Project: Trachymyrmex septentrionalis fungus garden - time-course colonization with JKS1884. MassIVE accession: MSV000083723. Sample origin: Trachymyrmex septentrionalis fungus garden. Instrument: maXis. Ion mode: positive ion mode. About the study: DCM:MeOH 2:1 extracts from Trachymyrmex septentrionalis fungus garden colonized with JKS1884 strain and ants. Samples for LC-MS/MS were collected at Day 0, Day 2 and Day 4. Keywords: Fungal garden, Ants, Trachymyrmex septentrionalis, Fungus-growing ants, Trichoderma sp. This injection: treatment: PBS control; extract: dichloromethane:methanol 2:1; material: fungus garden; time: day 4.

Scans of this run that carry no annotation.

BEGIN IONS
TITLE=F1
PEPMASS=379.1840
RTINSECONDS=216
107.088 4
120.084 5
159.079 4
166.050 21
178.050 32
202.108 5
220.098 100
221.101 9
229.126 4
232.062 5
234.114 33
235.115 4
271.159 5
377.185 4
END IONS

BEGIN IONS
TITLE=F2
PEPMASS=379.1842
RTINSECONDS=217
107.088 6
164.032 8
166.044 6
178.050 13
204.069 8
220.059 11
220.097 100
221.100 14
222.076 28
232.063 25
234.112 26
250.071 8
377.201 6
377.231 7
END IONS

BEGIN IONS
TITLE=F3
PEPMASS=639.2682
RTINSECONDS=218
200.138 2
239.061 9
257.070 30
258.076 4
275.081 100
276.084 14
277.075 4
279.060 2
293.085 2
298.092 2
439.163 48
440.166 12
441.172 3
602.025 4
END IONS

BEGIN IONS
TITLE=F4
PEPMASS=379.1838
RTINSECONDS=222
127.044 4
164.035 4
165.023 5
166.052 5
178.049 72
179.053 6
192.066 28
193.053 4
234.113 100
235.115 16
262.103 4
331.211 5
377.192 4
377.236 4
END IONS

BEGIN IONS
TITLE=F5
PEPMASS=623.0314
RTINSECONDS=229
289.942 7
331.954 11
351.958 8
393.969 22
413.976 14
415.972 13
455.986 19
457.984 6
475.993 24
477.988 40
540.005 100
541.009 11
558.016 33
623.032 93
END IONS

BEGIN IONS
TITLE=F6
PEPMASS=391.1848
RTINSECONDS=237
149.027 3
164.034 5
166.052 6
178.051 53
179.054 7
192.067 16
194.046 5
222.038 4
232.094 6
234.113 100
235.116 10
250.105 3
270.979 3
389.249 6
END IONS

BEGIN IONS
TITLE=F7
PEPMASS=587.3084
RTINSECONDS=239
116.073 7
166.046 3
178.049 8
185.163 4
192.065 3
213.124 100
214.127 14
232.097 3
234.113 77
235.118 13
262.108 30
263.111 8
375.193 4
558.012 8
END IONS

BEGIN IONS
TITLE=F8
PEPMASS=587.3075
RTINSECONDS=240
116.070 20
178.051 6
180.153 5
184.076 6
213.125 100
214.122 10
215.128 5
227.932 5
234.112 85
235.111 16
262.108 21
331.947 5
370.238 5
558.010 21
END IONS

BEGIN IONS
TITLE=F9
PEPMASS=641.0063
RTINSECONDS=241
185.091 19
217.151 13
274.924 12
329.164 13
391.151 14
538.021 18
582.010 21
588.278 17
589.353 13
601.952 20
602.019 100
603.023 25
622.022 26
641.001 19
END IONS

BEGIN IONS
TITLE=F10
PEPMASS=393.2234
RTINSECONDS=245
109.104 12
140.146 7
147.121 12
163.112 9
178.046 8
194.049 8
202.110 9
229.193 12
257.188 19
275.202 26
375.216 27
376.208 7
391.204 23
393.221 100
END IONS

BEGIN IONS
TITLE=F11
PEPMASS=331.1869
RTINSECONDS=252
145.050 12
202.110 14
227.145 11
239.142 11
265.079 8
267.137 12
270.046 19
271.053 9
286.048 8
288.066 8
298.043 9
315.051 100
316.060 31
331.189 22
END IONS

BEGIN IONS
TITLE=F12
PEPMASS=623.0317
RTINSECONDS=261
289.946 5
331.954 11
351.959 9
393.970 21
413.976 13
415.972 14
455.986 17
457.982 5
475.993 20
477.988 36
540.005 94
541.008 11
558.016 32
623.032 100
END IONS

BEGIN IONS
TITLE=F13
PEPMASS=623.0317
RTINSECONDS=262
289.943 5
331.953 11
351.961 7
393.969 19
413.976 12
415.971 11
455.986 17
457.985 6
475.993 18
477.988 36
540.005 91
541.011 11
558.016 30
623.032 100
END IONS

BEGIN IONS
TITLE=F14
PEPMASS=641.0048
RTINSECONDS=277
147.052 12
163.070 9
173.126 9
177.053 14
178.054 9
281.134 9
301.080 9
381.146 11
399.095 11
405.067 10
519.977 10
561.191 10
602.023 100
630.989 12
END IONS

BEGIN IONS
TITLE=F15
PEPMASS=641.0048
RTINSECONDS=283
175.110 9
248.970 7
363.208 8
390.084 8
397.969 9
416.985 8
525.243 8
582.011 10
602.025 100
603.036 30
606.039 9
615.335 7
622.029 14
641.012 10
END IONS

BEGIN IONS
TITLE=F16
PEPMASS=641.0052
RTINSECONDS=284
110.062 15
115.078 17
144.050 14
203.097 17
219.050 14
301.071 18
301.156 15
307.144 16
397.263 21
456.006 27
499.080 19
602.028 100
603.019 17
621.977 14
END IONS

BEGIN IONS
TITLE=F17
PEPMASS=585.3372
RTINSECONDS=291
115.042 13
123.117 25
159.056 11
191.958 10
202.107 59
203.111 14
216.121 48
324.216 45
331.188 19
371.216 100
372.219 18
475.997 11
558.007 19
585.333 30
END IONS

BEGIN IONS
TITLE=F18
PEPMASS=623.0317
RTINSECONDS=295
289.943 7
331.954 11
351.959 9
393.970 22
413.977 14
415.972 15
455.986 20
457.984 7
475.993 23
477.988 37
540.005 100
541.009 11
558.018 33
623.032 92
END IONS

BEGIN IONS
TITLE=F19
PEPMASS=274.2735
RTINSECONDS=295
102.094 2
105.076 1
106.089 5
109.106 1
128.063 1
167.115 1
202.110 1
212.236 1
213.168 1
230.247 2
235.009 1
256.263 19
257.266 3
274.273 100
END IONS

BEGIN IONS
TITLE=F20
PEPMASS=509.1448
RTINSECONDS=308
105.074 9
155.001 8
249.095 8
273.073 8
277.159 8
286.048 9
301.070 44
302.068 9
329.061 100
330.071 23
331.062 10
337.274 8
453.192 11
491.130 18
END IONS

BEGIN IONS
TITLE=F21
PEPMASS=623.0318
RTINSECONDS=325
289.943 7
331.953 14
351.958 9
393.970 25
413.975 17
415.971 14
455.986 23
457.983 7
475.992 22
477.989 39
540.006 100
541.009 13
558.016 33
623.032 90
END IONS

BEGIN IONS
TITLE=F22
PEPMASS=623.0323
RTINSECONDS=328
289.943 6
331.952 11
351.960 6
393.969 19
413.975 14
415.972 13
455.988 17
457.980 5
475.993 19
477.989 35
540.006 99
541.008 11
558.016 31
623.033 100
END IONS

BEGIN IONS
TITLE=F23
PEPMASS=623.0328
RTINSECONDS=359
289.943 7
331.954 12
351.961 9
393.969 21
413.976 16
415.972 14
455.988 21
457.984 8
475.993 25
477.989 41
540.006 100
541.009 13
558.016 38
623.032 98
END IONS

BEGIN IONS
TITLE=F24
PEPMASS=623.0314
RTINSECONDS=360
331.954 11
351.960 8
353.956 5
393.970 20
413.976 13
415.971 14
455.986 18
457.982 5
475.993 20
477.988 37
540.004 95
541.008 15
558.015 30
623.030 100
END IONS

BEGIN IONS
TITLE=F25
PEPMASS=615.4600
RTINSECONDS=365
121.090 2
136.059 2
149.094 2
173.963 2
208.070 2
257.184 2
301.212 12
315.163 2
317.201 2
319.224 100
320.227 24
321.235 3
463.097 2
613.401 2
END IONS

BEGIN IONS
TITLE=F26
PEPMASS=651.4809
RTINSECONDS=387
177.125 53
178.124 11
195.096 8
195.135 17
207.097 27
247.082 13
319.225 34
337.232 100
338.239 22
339.208 9
343.194 9
353.205 10
371.217 8
547.385 8
END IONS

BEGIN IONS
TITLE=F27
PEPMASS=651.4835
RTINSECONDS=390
207.098 100
208.107 7
227.135 4
319.223 9
335.188 12
337.198 5
337.238 33
338.240 7
341.203 20
351.173 5
353.199 38
354.201 11
355.165 4
371.216 4
END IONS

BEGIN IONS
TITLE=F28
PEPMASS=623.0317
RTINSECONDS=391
289.943 6
331.953 13
351.960 8
393.971 20
413.976 13
415.972 14
455.986 18
457.983 7
475.992 26
477.988 37
540.006 96
541.010 12
558.017 31
623.032 100
END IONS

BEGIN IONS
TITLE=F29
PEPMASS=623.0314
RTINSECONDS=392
289.943 9
331.953 12
351.960 8
393.970 23
413.975 14
415.971 15
455.986 24
457.984 7
475.994 20
477.989 42
540.006 100
541.008 14
558.017 34
623.032 89
END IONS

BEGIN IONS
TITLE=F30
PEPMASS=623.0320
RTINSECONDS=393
289.943 7
331.954 11
351.959 9
393.969 24
413.976 16
415.972 14
455.987 20
457.985 7
475.993 23
477.988 39
540.007 100
541.010 12
558.018 32
623.033 90
END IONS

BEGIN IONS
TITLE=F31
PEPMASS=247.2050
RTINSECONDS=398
107.052 100
108.055 24
120.087 4
124.086 16
135.083 42
136.083 5
148.088 15
150.070 5
163.111 32
164.116 9
165.111 7
171.114 4
175.111 4
245.184 4
END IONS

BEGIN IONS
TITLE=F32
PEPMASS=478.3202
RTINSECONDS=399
95.086 5
150.068 6
155.010 6
162.132 13
166.071 4
169.045 5
187.116 5
251.105 6
263.135 5
275.162 5
283.201 7
434.260 14
449.286 5
478.322 100
END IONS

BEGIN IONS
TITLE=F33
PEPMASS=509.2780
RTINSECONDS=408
95.086 5
107.090 3
133.101 3
145.068 3
149.058 3
184.079 4
206.983 3
293.178 3
367.234 3
377.168 5
453.216 8
468.307 4
472.212 3
509.279 100
END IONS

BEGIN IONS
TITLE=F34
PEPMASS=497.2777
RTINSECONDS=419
109.099 3
111.061 3
165.121 2
184.072 3
193.122 3
245.224 2
365.168 3
407.224 3
439.287 4
441.215 39
442.216 9
459.219 4
494.531 3
497.277 100
END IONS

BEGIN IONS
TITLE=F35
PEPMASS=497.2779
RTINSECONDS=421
156.079 2
164.926 2
184.073 2
235.056 2
307.122 2
309.121 2
320.122 2
364.168 2
385.154 5
441.214 41
442.216 12
443.214 2
495.579 2
497.278 100
END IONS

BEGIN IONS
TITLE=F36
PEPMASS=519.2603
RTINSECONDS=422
140.065 3
154.098 3
183.033 3
239.239 2
251.047 18
252.047 5
267.268 3
307.106 19
363.170 39
364.174 8
365.183 4
495.255 2
503.358 2
519.258 100
END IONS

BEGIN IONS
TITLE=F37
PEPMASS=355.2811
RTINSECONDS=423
99.066 8
115.056 15
137.134 7
147.082 8
158.038 8
173.130 10
187.146 9
189.157 8
259.094 7
283.258 8
317.182 8
336.196 10
336.363 15
355.280 100
END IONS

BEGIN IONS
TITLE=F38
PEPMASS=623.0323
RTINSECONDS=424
289.944 7
331.952 10
351.958 6
393.970 21
413.976 13
415.970 13
455.987 17
457.983 6
475.991 25
477.988 37
540.006 100
541.008 14
558.016 32
623.032 95
END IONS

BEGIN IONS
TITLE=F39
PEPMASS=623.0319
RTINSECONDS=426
289.943 8
331.953 15
351.961 11
393.971 24
413.978 17
415.974 14
455.988 24
457.983 7
475.994 23
477.991 40
540.005 100
541.006 12
558.017 34
623.032 92
END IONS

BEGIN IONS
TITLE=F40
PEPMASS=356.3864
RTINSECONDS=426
98.990 2
100.117 4
117.066 2
282.317 3
285.328 2
296.249 2
296.330 38
297.336 9
338.378 100
339.382 19
340.386 4
354.371 8
354.392 9
356.387 21
END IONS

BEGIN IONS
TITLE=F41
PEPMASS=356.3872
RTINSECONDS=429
100.116 5
124.090 2
137.068 1
282.316 2
284.328 2
296.287 2
296.331 35
297.336 6
338.377 100
339.379 18
340.383 2
354.374 7
354.410 8
356.386 17
END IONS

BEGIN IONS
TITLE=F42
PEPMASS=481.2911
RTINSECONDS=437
355.223 66
356.225 17
357.235 1
373.235 3
374.236 1
481.291 100
END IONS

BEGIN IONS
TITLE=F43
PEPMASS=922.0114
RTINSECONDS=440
215.180 4
283.020 9
293.207 3
321.118 3
330.157 3
337.268 5
481.297 11
482.303 4
515.366 3
645.378 3
715.452 3
789.995 5
919.587 3
922.014 100
END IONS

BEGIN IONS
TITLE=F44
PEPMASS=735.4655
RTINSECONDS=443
184.072 46
263.124 23
335.145 39
423.239 36
447.234 100
451.315 62
452.322 84
461.254 48
487.263 34
501.286 30
573.339 34
575.354 31
607.351 44
647.376 39
END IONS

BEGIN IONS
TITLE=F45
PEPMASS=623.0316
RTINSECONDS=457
289.945 5
331.954 12
351.957 7
393.969 21
413.975 13
415.970 14
455.986 18
457.979 9
475.992 21
477.988 38
540.004 100
541.009 10
558.015 29
623.031 95
END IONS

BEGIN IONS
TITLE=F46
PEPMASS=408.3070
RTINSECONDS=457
137.080 12
150.089 16
151.091 6
164.105 26
167.143 6
171.130 8
178.122 32
192.138 15
206.148 29
207.151 10
221.176 12
250.176 100
251.183 20
266.169 36
END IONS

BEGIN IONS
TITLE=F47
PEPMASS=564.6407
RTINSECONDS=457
135.118 2
136.114 2
169.103 2
192.085 2
229.138 2
234.119 2
247.129 2
284.323 2
296.324 2
297.326 2
312.360 4
425.338 2
562.623 2
564.642 100
END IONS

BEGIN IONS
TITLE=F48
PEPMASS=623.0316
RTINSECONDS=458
289.943 8
331.954 8
351.958 8
393.969 20
413.976 16
415.970 14
455.987 21
457.978 7
475.991 23
477.987 40
540.005 100
541.005 11
558.016 37
623.030 93
END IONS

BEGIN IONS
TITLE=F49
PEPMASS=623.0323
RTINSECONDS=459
289.941 8
331.953 13
351.958 8
393.970 25
413.977 14
415.974 14
455.987 20
457.982 8
475.993 27
477.988 36
540.006 100
541.007 12
558.017 32
623.032 85
END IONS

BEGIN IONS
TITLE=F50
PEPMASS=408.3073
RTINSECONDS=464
123.118 7
136.076 6
145.099 7
163.143 6
173.097 100
175.110 26
187.111 9
191.107 88
213.130 10
215.141 6
223.107 5
241.156 6
323.242 6
393.317 8
END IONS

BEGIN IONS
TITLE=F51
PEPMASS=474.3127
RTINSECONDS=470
135.122 3
149.134 5
163.151 5
197.130 4
239.111 3
250.062 48
251.061 7
306.124 100
307.130 11
362.186 91
363.185 16
364.189 4
418.248 10
419.243 6
END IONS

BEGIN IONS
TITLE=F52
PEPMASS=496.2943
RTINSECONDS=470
124.087 5
125.099 4
171.020 4
182.014 5
185.073 5
211.205 4
213.165 5
226.091 4
263.137 4
267.265 5
493.390 21
494.389 16
494.562 62
496.292 100
END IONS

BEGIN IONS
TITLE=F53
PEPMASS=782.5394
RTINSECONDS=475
184.074 100
185.045 4
201.038 24
202.047 5
203.054 16
312.120 6
313.125 7
320.255 10
326.371 5
390.300 12
404.313 9
554.330 7
582.359 6
782.536 21
END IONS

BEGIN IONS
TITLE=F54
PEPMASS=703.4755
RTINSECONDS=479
184.072 76
211.057 58
223.132 55
303.159 36
335.220 80
391.245 53
445.255 38
463.261 60
486.290 43
503.293 36
527.298 49
597.378 35
615.382 100
616.391 38
END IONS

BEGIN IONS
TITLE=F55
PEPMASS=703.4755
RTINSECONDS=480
184.077 37
207.099 33
211.057 48
223.128 47
263.127 38
335.218 37
391.246 43
445.252 44
463.266 74
464.270 31
487.264 100
488.266 50
575.358 47
615.388 44
END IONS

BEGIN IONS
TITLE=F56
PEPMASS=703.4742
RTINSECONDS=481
124.091 22
184.073 31
207.098 24
263.123 49
335.146 25
335.218 24
435.236 23
463.267 43
487.264 100
488.266 27
557.340 36
558.356 19
575.353 50
576.358 26
END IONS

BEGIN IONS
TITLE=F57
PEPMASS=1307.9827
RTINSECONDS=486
377.319 1
451.317 100
452.320 31
453.323 5
469.328 24
470.331 7
471.335 1
879.650 8
880.654 6
881.656 2
END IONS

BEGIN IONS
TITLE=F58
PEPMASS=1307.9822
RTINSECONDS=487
377.317 2
451.317 100
452.320 33
453.324 6
469.329 22
470.331 7
492.348 1
879.655 5
880.657 3
END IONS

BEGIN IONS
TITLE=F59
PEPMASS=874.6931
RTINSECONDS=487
157.101 4
173.097 4
175.113 3
191.111 4
215.142 3
377.319 100
378.322 38
379.326 5
393.317 4
395.327 9
396.326 5
411.321 6
429.329 5
451.316 28
END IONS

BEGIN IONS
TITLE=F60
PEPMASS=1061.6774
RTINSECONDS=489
207.099 14
247.132 15
333.208 16
589.328 13
599.353 17
627.347 15
629.377 14
749.457 14
813.485 15
843.559 17
973.618 39
974.600 32
1059.663 13
1061.676 100
END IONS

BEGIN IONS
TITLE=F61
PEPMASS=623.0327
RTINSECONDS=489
289.943 6
331.954 12
351.956 9
393.969 21
413.976 16
415.970 17
455.989 18
457.982 6
475.995 22
477.988 37
540.007 100
541.008 10
558.017 34
623.033 98
END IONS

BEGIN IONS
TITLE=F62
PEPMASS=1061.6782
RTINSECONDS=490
333.205 15
587.350 17
589.357 18
629.363 12
643.366 12
739.477 13
741.453 23
755.463 15
813.483 14
901.565 24
902.566 17
973.587 59
974.588 26
1061.677 100
END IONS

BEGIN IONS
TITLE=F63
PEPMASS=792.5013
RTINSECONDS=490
95.087 10
121.105 10
135.116 12
149.137 11
184.073 100
239.239 10
261.224 11
277.215 14
313.271 25
335.257 10
573.485 79
574.496 29
605.548 25
606.554 16
END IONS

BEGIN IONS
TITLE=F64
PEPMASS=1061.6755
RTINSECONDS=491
207.096 17
587.354 29
589.335 17
615.351 24
615.391 17
629.370 22
755.473 18
773.441 18
899.572 17
901.569 26
933.563 27
973.581 32
974.596 19
1061.675 100
END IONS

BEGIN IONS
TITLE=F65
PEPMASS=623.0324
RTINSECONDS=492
289.941 6
331.953 11
351.961 8
393.970 25
413.978 12
415.970 15
455.989 17
457.984 6
475.993 21
477.989 37
540.006 100
541.009 12
558.016 32
623.034 100
END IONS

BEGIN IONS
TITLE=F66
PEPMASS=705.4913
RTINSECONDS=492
184.074 33
223.131 24
335.220 15
445.256 17
446.261 18
463.266 89
464.270 16
475.266 19
487.267 100
488.270 26
557.341 26
575.353 53
617.402 61
618.409 18
END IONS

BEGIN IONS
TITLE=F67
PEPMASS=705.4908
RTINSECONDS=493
184.073 67
207.098 45
263.125 41
335.148 32
335.217 30
423.235 52
435.238 30
463.268 76
487.265 100
488.269 30
557.345 40
575.357 61
577.369 40
617.403 29
END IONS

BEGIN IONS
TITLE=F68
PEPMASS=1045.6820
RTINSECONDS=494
109.103 14
259.168 16
333.199 21
515.323 26
536.612 100
537.309 41
629.362 15
715.437 18
717.455 15
741.466 20
867.561 13
957.589 16
1043.647 15
1045.678 64
END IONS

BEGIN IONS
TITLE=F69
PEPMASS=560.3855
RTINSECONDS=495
197.036 9
271.108 3
291.078 15
292.083 5
347.141 53
348.144 11
385.191 2
403.203 100
404.206 28
405.202 3
459.265 45
460.268 9
515.330 14
516.331 6
END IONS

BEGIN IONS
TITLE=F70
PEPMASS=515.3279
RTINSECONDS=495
197.036 28
215.046 6
283.265 6
291.079 44
292.084 9
293.076 6
347.139 100
348.146 24
403.202 85
404.204 29
441.259 4
459.266 17
460.275 5
515.329 8
END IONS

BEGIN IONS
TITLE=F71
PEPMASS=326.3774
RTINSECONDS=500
95.090 5
116.106 5
130.125 6
165.033 4
203.116 5
210.218 4
214.218 5
280.265 4
281.257 8
283.328 4
284.295 64
285.293 20
324.327 7
326.375 100
END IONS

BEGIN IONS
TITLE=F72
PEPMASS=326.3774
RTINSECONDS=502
109.104 8
121.104 4
184.060 4
191.186 4
225.115 5
241.069 5
267.123 6
284.289 7
324.315 9
326.377 100
END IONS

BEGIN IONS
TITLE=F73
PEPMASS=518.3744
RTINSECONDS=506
249.068 7
305.131 34
306.133 5
361.191 100
362.194 22
363.201 3
417.254 32
418.257 8
419.261 2
473.315 12
474.320 3
END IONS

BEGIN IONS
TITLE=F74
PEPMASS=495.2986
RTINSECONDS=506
95.091 1
97.103 1
101.075 1
109.104 1
137.125 1
163.148 1
184.071 1
187.034 2
229.119 1
240.277 1
363.195 1
492.547 2
493.543 1
495.300 100
END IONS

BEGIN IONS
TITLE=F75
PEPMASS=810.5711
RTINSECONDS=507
184.076 10
340.394 4
348.287 7
384.162 8
486.356 3
626.384 4
640.406 5
666.419 100
667.422 38
668.426 7
778.547 5
792.554 7
793.566 3
810.577 20
END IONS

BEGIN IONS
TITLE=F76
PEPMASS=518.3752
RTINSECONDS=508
107.083 2
171.022 2
175.115 2
200.147 2
249.065 9
305.130 20
306.139 4
361.192 100
362.194 24
363.208 2
417.253 37
418.259 6
473.319 14
474.324 4
END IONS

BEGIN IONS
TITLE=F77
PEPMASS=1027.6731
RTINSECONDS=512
389.231 24
536.613 100
537.614 43
589.335 27
627.375 26
629.365 46
651.391 25
669.399 28
739.452 27
741.445 25
781.485 26
939.577 35
941.600 25
1027.672 76
END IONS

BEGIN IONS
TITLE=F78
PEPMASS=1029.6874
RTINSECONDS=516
333.200 34
335.219 45
443.243 30
489.248 27
557.343 32
629.364 30
669.389 37
755.477 38
795.503 33
853.517 44
941.592 100
942.601 74
1027.665 39
1029.688 98
END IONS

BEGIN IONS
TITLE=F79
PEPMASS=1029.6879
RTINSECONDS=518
335.219 28
571.358 19
629.370 38
643.383 23
669.404 26
683.435 19
699.448 19
781.490 36
782.495 20
795.505 19
853.511 27
941.599 91
942.604 52
1029.688 100
END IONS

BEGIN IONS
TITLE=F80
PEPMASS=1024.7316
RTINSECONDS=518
105.072 51
109.103 99
131.088 55
133.103 66
135.118 72
145.103 57
147.118 64
149.133 52
161.134 65
259.204 48
261.220 100
275.201 53
277.216 85
941.601 77
END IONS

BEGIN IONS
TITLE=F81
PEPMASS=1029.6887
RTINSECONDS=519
335.219 26
557.341 21
571.355 20
589.345 20
629.363 36
643.379 23
739.474 18
741.455 25
755.472 25
813.479 32
901.565 27
941.599 72
942.605 40
1029.684 100
END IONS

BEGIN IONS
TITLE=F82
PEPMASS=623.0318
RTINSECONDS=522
289.945 6
331.952 8
351.961 9
393.970 20
413.977 16
415.974 14
455.988 19
457.981 6
475.992 22
477.988 42
540.005 99
541.008 11
558.018 31
623.033 100
END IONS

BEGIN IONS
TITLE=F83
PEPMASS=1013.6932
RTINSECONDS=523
259.170 32
445.253 24
629.381 25
630.360 23
701.454 28
725.459 21
741.488 34
755.498 22
757.446 21
797.482 24
867.587 25
925.610 67
926.616 52
1013.693 100
END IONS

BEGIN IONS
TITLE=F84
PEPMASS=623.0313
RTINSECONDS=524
289.942 8
331.954 14
351.960 10
393.972 22
413.975 18
415.973 13
455.987 20
457.980 6
475.995 25
477.989 42
540.007 93
541.008 15
558.016 34
623.032 100
END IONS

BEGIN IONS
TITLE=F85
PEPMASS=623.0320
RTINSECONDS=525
289.946 7
331.954 9
351.960 8
393.970 23
413.978 13
415.972 12
455.986 21
457.984 7
475.993 21
477.990 38
540.005 94
541.007 12
558.017 28
623.033 100
END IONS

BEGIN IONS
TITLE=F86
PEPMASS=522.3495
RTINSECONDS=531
109.110 26
137.097 24
163.147 27
188.119 25
239.236 100
241.112 25
268.297 93
270.315 45
284.332 25
296.329 95
321.169 25
328.354 28
356.380 46
520.582 83
END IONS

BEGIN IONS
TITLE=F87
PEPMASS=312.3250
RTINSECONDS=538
97.101 2
98.100 3
109.104 2
149.091 1
154.164 1
182.187 2
199.111 1
214.216 1
252.262 1
294.062 1
294.314 21
295.319 3
310.307 4
312.324 100
END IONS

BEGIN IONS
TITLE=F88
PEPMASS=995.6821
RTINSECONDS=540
333.205 47
335.218 54
445.255 49
557.346 41
629.368 39
669.402 84
683.455 38
739.482 54
757.489 45
779.475 48
781.489 46
907.596 57
909.610 58
995.678 100
END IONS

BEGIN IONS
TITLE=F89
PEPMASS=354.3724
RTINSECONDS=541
102.094 3
116.110 2
130.120 1
336.360 1
352.358 1
354.372 100
END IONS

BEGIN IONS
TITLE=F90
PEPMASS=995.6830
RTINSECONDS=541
445.254 58
555.327 40
557.342 42
629.366 59
669.403 81
709.433 44
741.451 52
779.474 38
781.489 62
821.524 53
867.563 48
909.610 46
910.607 37
995.684 100
END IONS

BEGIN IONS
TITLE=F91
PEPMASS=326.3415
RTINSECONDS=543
98.991 2
103.063 2
167.995 2
187.118 1
209.129 2
211.212 2
266.285 3
280.100 2
282.315 3
283.318 2
308.325 1
324.266 2
324.320 1
326.339 100
END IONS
